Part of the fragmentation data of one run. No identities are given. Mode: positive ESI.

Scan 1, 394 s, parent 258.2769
```
  122.102 (7)
  135.116 (7)
  143.110 (8)
  178.948 (7)
  183.114 (8)
  186.083 (7)
  201.153 (9)
  213.936 (7)
  227.079 (7)
  239.159 (9)
  240.250 (7)
  256.257 (8)
  256.298 (9)
  258.276 (100)
```

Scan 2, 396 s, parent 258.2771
```
  108.988 (4)
  143.108 (4)
  146.075 (4)
  176.042 (4)
  177.129 (4)
  182.813 (4)
  186.067 (4)
  200.124 (3)
  213.142 (4)
  215.245 (3)
  250.194 (4)
  256.176 (3)
  256.298 (9)
  258.279 (100)
```

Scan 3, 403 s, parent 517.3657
```
  199.149 (10)
  205.010 (9)
  218.163 (7)
  235.163 (10)
  264.923 (7)
  283.125 (8)
  343.061 (9)
  376.254 (9)
  419.312 (8)
  429.203 (8)
  439.252 (9)
  451.173 (8)
  507.486 (8)
  517.369 (100)
```

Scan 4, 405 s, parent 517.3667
```
  257.097 (6)
  257.161 (6)
  259.150 (6)
  321.137 (6)
  398.182 (6)
  402.471 (5)
  424.508 (7)
  450.087 (6)
  459.300 (7)
  507.939 (5)
  512.857 (7)
  515.240 (5)
  515.360 (9)
  517.368 (100)
```

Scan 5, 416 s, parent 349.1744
```
  119.087 (7)
  187.040 (8)
  216.104 (7)
  216.961 (7)
  250.938 (7)
  270.315 (13)
  271.319 (13)
  277.120 (7)
  282.901 (9)
  286.171 (6)
  294.175 (7)
  347.176 (8)
  347.262 (9)
  349.175 (100)
```

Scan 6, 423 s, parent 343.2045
```
  63.054 (10)
  109.009 (9)
  163.074 (10)
  194.992 (9)
  203.103 (10)
  219.172 (7)
  229.087 (9)
  242.077 (11)
  250.157 (8)
  265.108 (11)
  267.189 (13)
  341.217 (16)
  341.259 (10)
  343.204 (100)
```

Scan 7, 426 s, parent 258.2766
```
  111.080 (7)
  138.086 (6)
  147.116 (8)
  179.055 (6)
  179.966 (6)
  187.111 (6)
  215.043 (7)
  218.916 (7)
  219.086 (8)
  233.953 (7)
  237.955 (7)
  256.260 (11)
  256.299 (7)
  258.278 (100)
```

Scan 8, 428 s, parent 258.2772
```
  156.031 (5)
  156.893 (6)
  157.104 (7)
  177.193 (5)
  207.173 (6)
  216.145 (6)
  218.039 (5)
  218.948 (6)
  228.154 (5)
  239.813 (5)
  240.300 (6)
  242.086 (5)
  256.258 (10)
  258.278 (100)
```

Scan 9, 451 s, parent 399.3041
```
  44.996 (7)
  113.991 (7)
  169.135 (7)
  176.024 (9)
  187.133 (8)
  195.102 (7)
  246.138 (7)
  339.180 (7)
  354.872 (8)
  359.230 (7)
  388.234 (7)
  397.139 (7)
  397.264 (24)
  399.306 (100)
```

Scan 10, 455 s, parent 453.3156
```
  103.056 (11)
  149.097 (11)
  173.134 (18)
  188.125 (14)
  202.096 (10)
  249.047 (10)
  255.180 (12)
  264.065 (10)
  301.103 (11)
  324.093 (13)
  334.749 (11)
  413.281 (11)
  451.302 (13)
  453.316 (100)
```

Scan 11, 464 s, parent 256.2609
```
  121.903 (1)
  130.082 (2)
  145.933 (1)
  153.124 (1)
  165.125 (1)
  175.146 (2)
  179.103 (1)
  183.964 (2)
  213.005 (2)
  213.918 (1)
  226.100 (2)
  229.141 (1)
  250.314 (2)
  256.263 (100)
```

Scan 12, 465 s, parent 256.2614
```
  97.991 (3)
  123.118 (3)
  135.047 (3)
  151.114 (4)
  174.067 (3)
  175.142 (3)
  177.164 (4)
  182.160 (3)
  188.978 (4)
  198.938 (3)
  227.148 (3)
  235.135 (4)
  254.180 (3)
  256.262 (100)
```

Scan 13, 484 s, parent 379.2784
```
  123.081 (5)
  135.078 (11)
  147.165 (5)
  154.098 (5)
  216.151 (9)
  247.110 (7)
  249.128 (10)
  312.164 (5)
  321.220 (6)
  342.977 (5)
  377.018 (6)
  377.269 (8)
  377.680 (5)
  379.281 (100)
```

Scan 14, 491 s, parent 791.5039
```
  158.963 (16)
  200.998 (9)
  226.951 (11)
  301.096 (10)
  379.294 (15)
  433.159 (11)
  433.297 (8)
  606.815 (9)
  608.841 (8)
  663.737 (9)
  787.839 (9)
  789.437 (9)
  789.488 (9)
  791.511 (100)
```

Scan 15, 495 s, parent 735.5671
```
  186.040 (9)
  226.947 (7)
  226.996 (6)
  295.039 (8)
  310.125 (6)
  377.317 (6)
  379.283 (100)
  380.283 (39)
  381.291 (7)
  480.163 (6)
  503.009 (7)
  515.259 (6)
  529.001 (7)
  640.106 (8)
```

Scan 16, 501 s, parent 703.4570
```
  158.962 (8)
  191.231 (8)
  205.082 (7)
  226.955 (15)
  227.026 (7)
  301.079 (7)
  348.179 (7)
  431.919 (10)
  621.304 (8)
  635.853 (7)
  699.345 (7)
  700.462 (7)
  701.256 (9)
  703.461 (100)
```

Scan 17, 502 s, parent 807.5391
```
  121.014 (9)
  143.106 (8)
  158.962 (7)
  213.084 (10)
  242.148 (8)
  287.098 (8)
  289.108 (8)
  326.301 (8)
  362.918 (8)
  463.910 (8)
  505.914 (8)
  560.876 (8)
  718.676 (9)
  807.543 (100)
```

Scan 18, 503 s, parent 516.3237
```
  133.095 (4)
  158.966 (3)
  259.144 (3)
  283.179 (4)
  309.279 (8)
  311.296 (4)
  379.275 (4)
  420.274 (4)
  505.319 (4)
  505.844 (4)
  508.909 (4)
  513.849 (7)
  514.820 (4)
  516.326 (100)
```

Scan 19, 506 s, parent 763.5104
```
  241.152 (6)
  255.132 (6)
  288.921 (9)
  319.157 (6)
  430.924 (6)
  492.892 (12)
  551.241 (7)
  553.250 (11)
  560.874 (7)
  642.029 (6)
  666.262 (7)
  727.510 (6)
  758.275 (6)
  763.517 (100)
```

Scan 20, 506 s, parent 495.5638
```
  111.023 (8)
  131.048 (8)
  135.116 (9)
  158.962 (9)
  188.109 (8)
  203.142 (11)
  220.931 (9)
  226.953 (13)
  362.925 (14)
  381.177 (8)
  421.246 (9)
  484.331 (9)
  492.306 (8)
  495.570 (100)
```

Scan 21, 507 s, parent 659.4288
```
  135.093 (9)
  224.081 (10)
  226.959 (9)
  256.138 (9)
  277.117 (11)
  316.132 (11)
  349.297 (13)
  416.014 (10)
  457.391 (11)
  468.869 (10)
  642.781 (9)
  655.294 (9)
  657.384 (16)
  659.431 (100)
```

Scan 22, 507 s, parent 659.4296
```
  185.024 (6)
  214.152 (6)
  220.934 (7)
  224.049 (6)
  243.134 (6)
  263.148 (6)
  278.889 (7)
  339.166 (6)
  561.343 (6)
  586.390 (6)
  629.390 (7)
  657.352 (9)
  657.385 (13)
  659.431 (100)
```

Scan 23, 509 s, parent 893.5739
```
  151.055 (3)
  158.958 (4)
  185.159 (4)
  229.193 (4)
  263.162 (4)
  288.921 (3)
  418.885 (4)
  441.298 (4)
  687.360 (4)
  848.174 (4)
  850.315 (4)
  881.344 (3)
  891.345 (4)
  893.576 (100)
```

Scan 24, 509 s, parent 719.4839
```
  226.949 (18)
  275.129 (9)
  281.080 (9)
  291.169 (8)
  305.154 (10)
  351.861 (9)
  357.874 (9)
  368.222 (8)
  383.153 (9)
  555.844 (10)
  581.268 (9)
  583.122 (9)
  652.801 (10)
  719.489 (100)
```

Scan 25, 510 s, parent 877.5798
```
  158.969 (7)
  163.113 (5)
  226.952 (8)
  265.964 (6)
  271.140 (5)
  274.931 (5)
  309.277 (6)
  339.118 (5)
  342.885 (5)
  429.785 (6)
  500.182 (5)
  507.168 (5)
  733.087 (5)
  877.580 (100)
```

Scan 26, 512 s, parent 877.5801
```
  95.087 (3)
  155.088 (2)
  158.966 (4)
  189.093 (3)
  242.923 (2)
  263.087 (2)
  271.133 (2)
  310.283 (2)
  317.205 (2)
  709.729 (2)
  847.404 (2)
  866.969 (2)
  873.664 (3)
  877.584 (100)
```

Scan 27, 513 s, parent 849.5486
```
  158.958 (3)
  186.155 (3)
  188.983 (3)
  226.953 (6)
  263.135 (4)
  309.276 (5)
  402.268 (3)
  467.541 (3)
  701.857 (3)
  808.003 (6)
  808.982 (3)
  845.600 (3)
  847.371 (3)
  849.550 (100)
```

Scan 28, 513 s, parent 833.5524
```
  158.974 (4)
  206.083 (4)
  226.946 (6)
  257.142 (4)
  288.130 (4)
  288.916 (6)
  414.133 (4)
  455.279 (4)
  490.650 (4)
  557.807 (4)
  731.811 (4)
  831.111 (6)
  831.515 (4)
  833.557 (100)
```

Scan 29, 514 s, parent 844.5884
```
  115.071 (20)
  185.153 (100)
  186.154 (19)
  186.181 (26)
  280.900 (21)
  304.897 (24)
  379.260 (21)
  420.899 (20)
  428.137 (19)
  472.877 (21)
  533.197 (34)
  805.798 (22)
  807.977 (25)
  844.600 (97)
```

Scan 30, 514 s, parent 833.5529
```
  127.112 (1)
  147.994 (1)
  158.966 (1)
  162.103 (1)
  226.952 (1)
  227.959 (1)
  271.150 (1)
  272.130 (1)
  309.282 (1)
  336.930 (1)
  362.922 (2)
  430.903 (1)
  547.752 (1)
  833.559 (100)
```

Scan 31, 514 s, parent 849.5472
```
  185.151 (3)
  226.948 (3)
  233.081 (3)
  294.937 (3)
  566.902 (3)
  685.650 (3)
  691.818 (3)
  786.075 (3)
  799.844 (4)
  804.234 (3)
  807.997 (9)
  845.597 (3)
  847.556 (3)
  849.552 (100)
```

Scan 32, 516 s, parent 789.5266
```
  157.105 (4)
  223.013 (4)
  226.949 (6)
  233.078 (4)
  297.107 (4)
  298.915 (4)
  333.225 (3)
  362.924 (4)
  426.208 (4)
  478.215 (4)
  583.963 (4)
  659.286 (5)
  787.063 (4)
  789.530 (100)
```

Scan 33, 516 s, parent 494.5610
```
  123.039 (8)
  219.172 (6)
  226.956 (8)
  242.164 (7)
  259.167 (10)
  270.318 (9)
  286.121 (7)
  288.919 (7)
  292.917 (7)
  309.277 (8)
  328.819 (8)
  400.167 (7)
  435.818 (8)
  494.565 (100)
```

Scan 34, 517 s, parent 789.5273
```
  119.046 (1)
  153.060 (1)
  226.948 (1)
  286.313 (1)
  309.277 (1)
  423.275 (1)
  508.060 (1)
  515.893 (1)
  545.138 (1)
  659.281 (1)
  768.546 (1)
  787.049 (1)
  787.550 (2)
  789.532 (100)
```

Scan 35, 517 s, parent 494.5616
```
  220.933 (4)
  226.951 (5)
  265.053 (5)
  288.921 (9)
  294.942 (5)
  296.199 (4)
  356.907 (10)
  382.828 (4)
  413.825 (6)
  424.902 (4)
  463.790 (4)
  486.809 (5)
  492.543 (8)
  494.563 (100)
```

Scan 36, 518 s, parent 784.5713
```
  117.071 (16)
  132.987 (16)
  185.153 (46)
  186.160 (15)
  226.949 (15)
  247.238 (16)
  309.277 (100)
  361.082 (15)
  361.275 (17)
  453.188 (16)
  539.280 (18)
  651.876 (15)
  777.850 (19)
  784.582 (82)
```

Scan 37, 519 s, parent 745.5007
```
  201.128 (3)
  221.118 (3)
  223.995 (4)
  226.955 (7)
  255.139 (5)
  302.829 (4)
  317.135 (4)
  322.244 (5)
  451.190 (4)
  475.812 (5)
  481.175 (3)
  636.285 (4)
  709.401 (3)
  745.504 (100)
```

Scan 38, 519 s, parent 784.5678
```
  173.077 (22)
  185.151 (100)
  186.156 (53)
  213.020 (19)
  226.948 (22)
  241.121 (18)
  309.286 (44)
  330.912 (18)
  353.304 (18)
  394.238 (18)
  425.148 (20)
  479.997 (19)
  662.990 (22)
  784.570 (28)
```

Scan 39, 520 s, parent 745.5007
```
  158.964 (1)
  159.114 (1)
  165.127 (1)
  192.074 (2)
  241.106 (1)
  310.288 (3)
  322.956 (1)
  425.965 (1)
  448.792 (1)
  467.255 (1)
  588.459 (1)
  743.044 (1)
  743.221 (1)
  745.506 (100)
```

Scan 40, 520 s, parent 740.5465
```
  174.133 (22)
  262.925 (22)
  269.958 (22)
  288.920 (27)
  309.277 (100)
  310.278 (61)
  330.181 (22)
  456.226 (23)
  554.841 (25)
  635.140 (24)
  715.718 (24)
  723.525 (33)
  738.562 (25)
  740.546 (56)
```

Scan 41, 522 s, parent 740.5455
```
  121.100 (66)
  186.153 (100)
  215.122 (76)
  226.952 (84)
  250.047 (66)
  299.014 (65)
  306.097 (68)
  309.273 (93)
  393.254 (71)
  409.912 (68)
  538.116 (75)
  602.894 (82)
  603.852 (66)
  634.012 (78)
```

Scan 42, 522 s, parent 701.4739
```
  116.076 (5)
  121.098 (5)
  220.175 (6)
  226.953 (5)
  259.173 (5)
  286.304 (5)
  289.917 (5)
  371.046 (5)
  425.280 (5)
  430.913 (6)
  541.098 (5)
  646.744 (5)
  696.805 (6)
  701.479 (100)
```

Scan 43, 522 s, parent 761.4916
```
  157.102 (3)
  185.156 (4)
  220.933 (3)
  226.952 (3)
  263.129 (3)
  288.915 (4)
  309.273 (3)
  446.397 (2)
  465.136 (2)
  622.410 (3)
  715.717 (3)
  757.550 (3)
  759.504 (3)
  761.500 (100)
```

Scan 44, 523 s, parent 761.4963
```
  173.092 (1)
  173.118 (1)
  175.112 (1)
  185.153 (2)
  186.155 (1)
  197.031 (1)
  226.946 (2)
  288.920 (1)
  417.227 (1)
  430.913 (2)
  626.339 (1)
  757.454 (1)
  758.550 (1)
  761.500 (100)
```

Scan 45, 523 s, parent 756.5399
```
  88.963 (14)
  184.072 (10)
  185.153 (100)
  288.927 (12)
  330.173 (12)
  391.835 (12)
  392.430 (11)
  455.309 (11)
  459.126 (11)
  609.981 (12)
  614.087 (13)
  623.871 (14)
  711.967 (12)
  756.551 (66)
```

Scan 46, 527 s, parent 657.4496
```
  107.087 (3)
  147.080 (3)
  162.118 (4)
  177.124 (4)
  257.254 (4)
  303.227 (4)
  339.118 (4)
  360.877 (4)
  370.092 (3)
  413.343 (4)
  509.308 (4)
  520.430 (3)
  654.454 (3)
  657.453 (100)
```

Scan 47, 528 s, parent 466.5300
```
  199.121 (5)
  226.950 (5)
  230.121 (5)
  261.115 (6)
  289.107 (5)
  380.260 (4)
  401.298 (5)
  408.255 (4)
  422.260 (5)
  445.514 (6)
  463.532 (6)
  464.029 (5)
  464.282 (5)
  466.532 (100)
```

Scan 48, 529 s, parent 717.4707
```
  185.153 (1)
  216.160 (1)
  289.135 (1)
  437.197 (1)
  559.344 (1)
  564.123 (1)
  583.189 (1)
  650.184 (1)
  682.433 (1)
  713.532 (1)
  714.513 (1)
  715.488 (1)
  715.530 (1)
  717.475 (100)
```

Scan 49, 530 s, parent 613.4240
```
  91.054 (6)
  189.005 (6)
  205.079 (8)
  217.053 (6)
  226.957 (6)
  371.219 (6)
  408.873 (7)
  460.927 (6)
  511.219 (8)
  547.608 (6)
  573.398 (6)
  611.324 (6)
  611.402 (6)
  613.427 (100)
```

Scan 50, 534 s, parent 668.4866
```
  185.153 (100)
  186.158 (21)
  226.951 (18)
  241.118 (16)
  256.141 (13)
  398.906 (14)
  492.897 (13)
  517.357 (13)
  559.289 (16)
  566.892 (14)
  581.499 (13)
  591.373 (14)
  666.165 (13)
  668.492 (65)
```

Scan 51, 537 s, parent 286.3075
```
  233.229 (2)
  284.295 (100)
  286.310 (92)
```

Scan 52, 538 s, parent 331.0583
```
  142.988 (8)
  187.020 (12)
  199.052 (11)
  201.031 (7)
  201.056 (12)
  211.029 (6)
  267.117 (100)
  268.120 (12)
  269.115 (39)
  288.313 (7)
  313.191 (7)
  329.010 (7)
  329.247 (7)
  331.062 (55)
```

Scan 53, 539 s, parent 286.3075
```
  97.096 (2)
  133.104 (2)
  138.077 (3)
  191.181 (2)
  210.131 (3)
  214.122 (2)
  220.935 (2)
  229.189 (2)
  233.895 (2)
  260.947 (2)
  268.300 (2)
  269.308 (2)
  284.293 (62)
  286.311 (100)
```

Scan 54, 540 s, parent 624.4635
```
  185.152 (100)
  186.156 (18)
  220.926 (22)
  233.114 (17)
  258.187 (19)
  287.108 (19)
  289.104 (18)
  289.138 (22)
  350.883 (19)
  371.164 (18)
  422.869 (20)
  508.836 (23)
  521.770 (18)
  624.465 (73)
```

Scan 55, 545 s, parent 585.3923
```
  106.949 (4)
  189.052 (3)
  219.181 (4)
  222.235 (3)
  228.163 (3)
  246.869 (3)
  327.668 (4)
  507.309 (4)
  516.339 (4)
  523.267 (4)
  549.132 (3)
  582.196 (4)
  583.703 (3)
  585.396 (100)
```

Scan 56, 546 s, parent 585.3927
```
  137.129 (2)
  158.961 (2)
  216.104 (2)
  226.953 (3)
  241.158 (2)
  257.261 (2)
  275.163 (2)
  307.156 (2)
  311.946 (2)
  371.199 (2)
  427.259 (3)
  447.899 (3)
  583.294 (2)
  585.396 (100)
```

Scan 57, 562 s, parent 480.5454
```
  146.921 (8)
  158.124 (7)
  177.105 (7)
  232.118 (7)
  282.329 (6)
  296.182 (6)
  353.128 (8)
  371.163 (7)
  377.773 (7)
  385.237 (7)
  409.444 (8)
  412.228 (7)
  432.173 (10)
  480.549 (100)
```

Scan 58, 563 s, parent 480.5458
```
  147.121 (6)
  154.912 (7)
  184.858 (5)
  225.119 (6)
  250.135 (6)
  256.310 (7)
  288.925 (5)
  327.229 (5)
  338.993 (6)
  406.161 (6)
  411.218 (9)
  477.260 (6)
  478.259 (6)
  480.547 (100)
```

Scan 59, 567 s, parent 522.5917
```
  117.071 (7)
  145.108 (7)
  173.160 (8)
  203.100 (8)
  229.123 (9)
  243.168 (7)
  247.138 (9)
  267.238 (8)
  286.117 (7)
  371.153 (8)
  453.330 (9)
  519.225 (7)
  520.570 (12)
  522.596 (100)
```

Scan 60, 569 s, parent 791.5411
```
  158.964 (13)
  226.954 (12)
  227.104 (8)
  255.127 (8)
  272.232 (8)
  302.220 (7)
  371.050 (7)
  453.290 (9)
  494.555 (8)
  610.660 (7)
  686.448 (7)
  716.197 (8)
  789.880 (8)
  791.550 (100)
```

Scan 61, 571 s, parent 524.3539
```
  146.184 (6)
  159.078 (11)
  175.950 (7)
  201.094 (6)
  202.094 (6)
  232.085 (6)
  258.245 (6)
  283.169 (6)
  322.880 (6)
  388.849 (7)
  521.587 (7)
  522.262 (7)
  522.596 (100)
  524.359 (82)
```

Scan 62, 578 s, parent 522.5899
```
  184.888 (56)
  264.904 (48)
  272.157 (49)
  302.930 (40)
  321.081 (39)
  321.860 (45)
  368.880 (44)
  388.852 (37)
  408.744 (40)
  458.337 (40)
  458.853 (41)
  480.560 (41)
  488.840 (45)
  520.579 (100)
```

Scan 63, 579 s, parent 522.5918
```
  177.164 (8)
  241.158 (6)
  249.921 (7)
  254.872 (6)
  270.319 (7)
  357.212 (6)
  396.386 (6)
  414.814 (7)
  478.298 (6)
  480.773 (7)
  481.000 (6)
  520.521 (7)
  520.575 (9)
  522.595 (100)
```

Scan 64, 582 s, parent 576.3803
```
  211.113 (6)
  226.950 (8)
  232.127 (6)
  267.170 (8)
  304.883 (7)
  320.243 (6)
  537.752 (6)
  557.032 (6)
  558.320 (6)
  560.461 (7)
  573.390 (11)
  573.888 (6)
  574.398 (9)
  576.384 (100)
```

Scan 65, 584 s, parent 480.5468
```
  133.091 (4)
  158.966 (5)
  160.082 (3)
  162.915 (4)
  269.187 (3)
  282.129 (3)
  320.325 (4)
  339.697 (5)
  345.769 (3)
  364.850 (3)
  437.997 (3)
  477.295 (3)
  478.535 (3)
  480.546 (100)
```

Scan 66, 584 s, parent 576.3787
```
  159.137 (13)
  222.134 (14)
  231.128 (13)
  263.100 (14)
  264.134 (12)
  371.163 (12)
  527.413 (13)
  540.852 (13)
  565.907 (24)
  566.371 (13)
  573.403 (14)
  573.907 (21)
  574.235 (16)
  576.382 (100)
```

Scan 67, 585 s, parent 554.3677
```
  202.094 (6)
  226.948 (10)
  313.089 (7)
  340.356 (12)
  423.234 (7)
  424.311 (7)
  543.381 (16)
  551.331 (10)
  551.446 (7)
  551.626 (11)
  551.889 (9)
  552.381 (10)
  552.627 (6)
  554.370 (100)
```

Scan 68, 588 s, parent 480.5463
```
  241.146 (3)
  246.853 (3)
  256.266 (3)
  256.309 (3)
  270.316 (5)
  295.059 (3)
  327.243 (3)
  351.198 (3)
  353.064 (3)
  421.267 (5)
  445.279 (4)
  457.864 (4)
  478.493 (6)
  480.549 (100)
```

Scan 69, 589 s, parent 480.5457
```
  165.014 (3)
  189.076 (3)
  216.924 (3)
  247.116 (3)
  278.886 (3)
  284.336 (3)
  285.145 (4)
  311.254 (3)
  394.439 (3)
  400.231 (3)
  463.263 (3)
  477.284 (4)
  478.523 (3)
  480.549 (100)
```

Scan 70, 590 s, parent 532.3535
```
  128.952 (8)
  177.113 (11)
  183.128 (9)
  246.863 (10)
  255.155 (10)
  395.222 (10)
  465.211 (16)
  491.325 (9)
  529.298 (9)
  529.839 (8)
  529.895 (10)
  530.323 (8)
  530.397 (10)
  532.358 (100)
```

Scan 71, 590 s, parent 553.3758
```
  145.108 (10)
  240.152 (11)
  254.202 (10)
  276.160 (10)
  305.227 (9)
  340.354 (13)
  459.355 (14)
  517.040 (11)
  550.621 (20)
  551.333 (10)
  551.350 (30)
  551.423 (19)
  551.626 (37)
  553.382 (100)
```

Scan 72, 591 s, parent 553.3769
```
  145.098 (12)
  218.157 (11)
  340.353 (12)
  374.254 (12)
  378.373 (11)
  459.364 (39)
  543.387 (17)
  550.518 (14)
  550.628 (16)
  551.325 (24)
  551.340 (22)
  551.422 (56)
  551.631 (14)
  553.380 (100)
```

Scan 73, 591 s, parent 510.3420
```
  123.039 (6)
  161.053 (6)
  170.962 (5)
  207.104 (6)
  226.960 (6)
  275.159 (6)
  371.154 (8)
  423.287 (6)
  445.207 (6)
  499.364 (12)
  499.859 (7)
  507.306 (10)
  508.581 (100)
  510.341 (62)
```

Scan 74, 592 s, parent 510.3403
```
  155.066 (4)
  158.984 (4)
  204.242 (4)
  214.154 (4)
  276.160 (4)
  414.753 (3)
  470.197 (4)
  499.353 (6)
  506.989 (4)
  507.305 (5)
  508.321 (5)
  508.449 (4)
  508.580 (100)
  510.344 (76)
```

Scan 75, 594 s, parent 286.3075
```
  101.018 (8)
  120.090 (9)
  202.876 (7)
  220.931 (7)
  221.151 (10)
  224.135 (6)
  240.936 (9)
  243.265 (9)
  284.141 (5)
  284.296 (8)
  284.324 (8)
  286.309 (100)
```

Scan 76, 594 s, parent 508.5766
```
  161.091 (6)
  200.959 (8)
  237.182 (7)
  256.259 (6)
  284.299 (6)
  306.902 (7)
  341.034 (6)
  371.142 (6)
  373.211 (7)
  469.266 (7)
  492.537 (8)
  492.822 (6)
  506.560 (13)
  508.578 (100)
```

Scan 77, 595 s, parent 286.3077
```
  99.117 (4)
  123.119 (3)
  125.988 (3)
  144.112 (3)
  158.964 (3)
  164.149 (4)
  191.176 (3)
  220.935 (7)
  243.882 (3)
  263.901 (3)
  265.929 (3)
  268.304 (6)
  284.292 (7)
  286.310 (100)
```

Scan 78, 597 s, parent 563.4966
```
  158.962 (7)
  226.953 (11)
  288.926 (5)
  294.937 (6)
  326.905 (3)
  362.924 (6)
  425.900 (3)
  430.911 (5)
  507.993 (3)
  557.615 (4)
  560.502 (6)
  561.390 (5)
  561.503 (7)
  563.501 (100)
```

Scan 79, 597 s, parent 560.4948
```
  173.092 (86)
  196.102 (100)
  216.795 (84)
  249.141 (84)
  253.156 (76)
  263.119 (76)
  270.200 (82)
  275.126 (76)
  303.068 (74)
  373.977 (90)
  385.369 (82)
  424.885 (90)
  540.765 (86)
  558.452 (88)
```

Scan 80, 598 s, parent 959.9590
```
  172.114 (11)
  203.165 (10)
  226.948 (46)
  265.955 (11)
  324.155 (10)
  326.952 (10)
  353.109 (12)
  362.926 (16)
  467.548 (12)
  494.576 (15)
  508.585 (10)
  636.671 (13)
  820.736 (13)
  959.969 (100)
```

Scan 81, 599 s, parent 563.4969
```
  107.083 (3)
  109.063 (3)
  158.959 (8)
  226.951 (15)
  229.117 (5)
  289.921 (3)
  294.936 (3)
  362.927 (12)
  424.898 (3)
  430.911 (8)
  500.980 (3)
  560.506 (7)
  561.398 (4)
  563.499 (100)
```

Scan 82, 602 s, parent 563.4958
```
  158.965 (9)
  200.153 (5)
  226.952 (31)
  288.212 (5)
  294.939 (6)
  362.923 (21)
  430.910 (16)
  515.281 (5)
  560.500 (8)
  560.546 (6)
  560.867 (5)
  561.395 (11)
  561.501 (6)
  563.497 (100)
```

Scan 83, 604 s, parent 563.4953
```
  158.964 (12)
  226.951 (26)
  288.934 (6)
  294.936 (8)
  362.924 (27)
  430.911 (8)
  496.974 (7)
  528.346 (6)
  539.960 (7)
  560.390 (6)
  560.503 (7)
  561.400 (11)
  561.506 (10)
  563.499 (100)
```

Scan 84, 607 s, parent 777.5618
```
  216.913 (9)
  226.950 (13)
  234.075 (7)
  344.224 (7)
  385.233 (13)
  387.192 (9)
  392.347 (8)
  412.838 (7)
  413.263 (16)
  471.109 (7)
  508.312 (8)
  508.886 (8)
  636.621 (8)
  777.563 (100)
```

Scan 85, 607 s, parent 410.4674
```
  94.940 (20)
  109.100 (21)
  123.121 (19)
  140.962 (14)
  171.001 (15)
  201.162 (23)
  203.015 (14)
  226.948 (14)
  266.039 (17)
  285.297 (14)
  301.139 (26)
  342.237 (18)
  345.910 (15)
  410.465 (100)
```

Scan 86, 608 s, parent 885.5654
```
  226.950 (8)
  301.157 (5)
  413.264 (29)
  414.263 (11)
  494.564 (57)
  495.297 (100)
  495.567 (28)
  496.303 (33)
  496.574 (12)
  497.309 (9)
  577.786 (5)
  581.115 (5)
  662.810 (5)
  885.553 (7)
```

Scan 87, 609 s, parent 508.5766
```
  188.106 (8)
  204.788 (7)
  256.264 (7)
  260.893 (8)
  270.310 (7)
  375.900 (7)
  419.166 (7)
  444.314 (7)
  447.802 (8)
  476.302 (7)
  494.369 (7)
  505.310 (7)
  506.570 (8)
  508.579 (100)
```

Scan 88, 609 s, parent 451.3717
```
  184.126 (6)
  195.075 (8)
  205.162 (7)
  211.238 (6)
  216.921 (7)
  259.054 (6)
  317.900 (6)
  338.261 (6)
  382.842 (6)
  391.941 (6)
  400.438 (9)
  413.262 (27)
  449.190 (6)
  451.376 (100)
```

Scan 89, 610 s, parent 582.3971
```
  108.090 (6)
  157.090 (7)
  158.966 (5)
  173.145 (5)
  233.145 (6)
  265.091 (8)
  294.937 (5)
  310.893 (9)
  320.869 (5)
  329.238 (5)
  447.909 (6)
  451.373 (7)
  580.581 (5)
  582.401 (100)
```

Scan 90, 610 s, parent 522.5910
```
  184.891 (6)
  213.244 (5)
  254.294 (5)
  261.810 (6)
  270.282 (6)
  320.860 (12)
  451.371 (10)
  452.374 (15)
  456.833 (6)
  473.297 (5)
  519.490 (5)
  520.519 (5)
  520.579 (6)
  522.594 (100)
```

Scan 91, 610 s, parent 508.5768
```
  175.085 (5)
  177.090 (5)
  256.307 (6)
  270.315 (6)
  298.327 (6)
  306.896 (8)
  396.105 (7)
  413.279 (8)
  418.266 (5)
  438.235 (6)
  492.547 (8)
  504.845 (5)
  505.329 (9)
  508.579 (100)
```

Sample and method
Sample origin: Cyanobacteria
Instrument: maXis
Preparation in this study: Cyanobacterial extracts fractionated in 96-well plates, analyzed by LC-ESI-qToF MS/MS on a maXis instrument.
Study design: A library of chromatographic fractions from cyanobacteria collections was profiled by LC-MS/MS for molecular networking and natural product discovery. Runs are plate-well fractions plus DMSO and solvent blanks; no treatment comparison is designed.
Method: LC-ESI-qToF MS/MS, maXis
Title: Cyanobacteria
Accession: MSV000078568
